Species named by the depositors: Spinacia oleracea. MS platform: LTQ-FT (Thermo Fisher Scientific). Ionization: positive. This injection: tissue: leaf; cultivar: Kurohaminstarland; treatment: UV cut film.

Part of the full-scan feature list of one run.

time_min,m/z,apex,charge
51.69,1464.025,1.2e4,1
51.73,541.282,8.5e3,-
51.76,308.001,2.9e4,1
51.76,855.747,1.3e4,-
51.76,1491.043,1.0e4,1
51.83,552.838,1.0e4,-
51.83,691.030,8.4e3,-
51.83,552.829,7.6e3,-
51.83,394.883,7.5e3,-
51.86,691.043,1.2e4,-
51.93,691.056,1.0e4,-
51.93,614.273,9.7e3,-
51.93,394.894,7.7e3,-
51.96,879.746,9.0e3,-
52.00,311.995,1.1e4,-
52.00,856.750,8.1e3,-
52.06,1382.045,7.8e3,-
52.06,502.581,7.6e3,-
52.10,691.069,1.2e4,-
52.10,614.285,1.2e4,-
52.10,552.858,1.1e4,-
52.13,541.282,1.0e4,-
52.16,886.559,1.6e4,-
52.19,460.714,7.4e3,-
52.22,614.269,1.1e4,-
52.26,425.277,7.7e3,-
52.35,490.426,1.5e4,1
52.39,794.580,2.3e4,-
52.39,599.411,9.3e3,-
52.39,502.596,8.0e3,-
52.42,615.500,1.2e4,1
52.45,394.900,8.8e3,-
52.49,795.584,9.7e3,1
52.49,1106.674,7.4e3,-
52.52,691.063,1.3e4,-
52.52,614.282,1.2e4,-
52.55,885.556,2.2e4,-
52.55,1126.692,2.1e4,-
52.59,308.001,2.5e4,-
52.59,561.838,1.4e4,-
52.59,1124.626,1.2e4,1
52.65,691.051,1.3e4,-
52.65,552.846,1.1e4,-
52.68,554.177,1.5e4,-
52.72,309.998,2.3e4,-
52.72,1251.296,8.0e3,-
52.75,614.263,1.1e4,-
52.78,873.776,8.3e3,-
52.81,469.355,7.9e3,-
52.81,502.577,7.4e3,-
52.84,691.040,1.0e4,-
52.88,236.184,1.9e4,-
52.94,691.063,8.8e3,-
52.97,1123.623,1.9e4,-
52.97,311.995,8.1e3,-
52.97,1250.793,7.9e3,-
53.01,562.339,8.0e3,-
53.07,614.258,1.1e4,-
53.07,789.753,9.2e3,-
53.07,552.837,9.1e3,-
53.14,552.860,1.0e4,-
53.17,614.291,1.1e4,-
53.20,691.073,1.1e4,-
53.20,614.296,9.9e3,-
53.20,552.868,7.5e3,-
53.24,236.184,2.0e4,-
53.24,789.796,8.2e3,-
53.24,394.907,7.5e3,-
53.27,691.082,1.0e4,-
53.27,311.995,7.7e3,-
53.33,616.409,1.2e4,1
53.33,199.807,9.6e3,3
53.36,299.705,1.1e4,2
53.42,691.061,1.1e4,-
53.45,236.184,1.9e4,-
53.51,789.760,7.8e3,-
53.54,614.265,9.1e3,-
53.54,552.839,7.6e3,-
53.61,691.081,1.0e4,-
53.61,789.804,8.1e3,-
53.64,691.049,1.0e4,-
53.68,615.406,2.7e4,-
53.74,584.419,1.0e4,1
53.77,236.184,1.9e4,-
53.80,552.847,8.9e3,-
53.90,691.072,9.2e3,-
53.90,789.793,8.2e3,-
53.90,1121.646,8.1e3,-
53.94,924.273,8.9e3,1
54.00,583.416,2.7e4,-
54.00,236.184,2.0e4,-
54.04,565.406,1.2e4,1
54.07,614.298,9.8e3,-
54.20,614.283,9.1e3,-
54.24,614.308,8.2e3,-
54.24,691.093,8.2e3,-
54.27,898.790,1.8e4,1
54.30,896.774,1.9e4,1
54.41,881.763,7.6e3,1
54.44,309.998,2.4e4,-
